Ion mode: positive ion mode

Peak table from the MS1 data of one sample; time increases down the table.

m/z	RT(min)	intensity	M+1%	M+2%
629.525	17.35	3.9e1	-	-
668.670	17.35	2.0e1	-	-
217.097	17.35	1.7e1	-	-
576.513	17.36	6.7e1	-	-
540.512	17.36	6.6e1	-	-
663.603	17.36	5.3e1	-	-
702.619	17.36	5.3e1	-	-
549.471	17.36	4.4e1	-	-
362.910	17.36	4.0e1	-	-
455.280	17.36	3.5e1	-	-
641.540	17.36	3.5e1	-	-
545.441	17.36	2.6e1	-	-
433.311	17.36	1.7e1	-	-
768.674	17.36	1.6e1	-	-
265.956	17.37	8.0e1	-	-
590.517	17.37	7.9e1	-	-
616.524	17.37	6.7e1	-	-
645.553	17.37	5.1e1	-	-
421.312	17.37	4.6e1	-	-
601.486	17.37	4.4e1	-	-
614.509	17.37	4.4e1	-	-
651.615	17.37	4.1e1	-	-
587.484	17.37	4.0e1	-	-
455.288	17.37	3.8e1	-	-
698.597	17.37	3.7e1	-	-
512.484	17.37	3.7e1	-	-
539.502	17.37	3.2e1	-	-
442.276	17.37	2.9e1	-	-
526.495	17.38	4.8e1	-	-
635.588	17.38	4.7e1	-	-
553.511	17.38	4.5e1	-	-
525.487	17.38	3.3e1	-	-
541.527	17.38	2.8e1	-	-
528.519	17.38	2.6e1	-	-
615.517	17.39	4.4e1	-	-
520.457	17.39	3.6e1	-	-
691.642	17.39	2.9e1	-	-
496.439	17.39	2.7e1	-	-
564.502	17.39	7.8e1	-	-
664.611	17.39	6.5e1	-	-
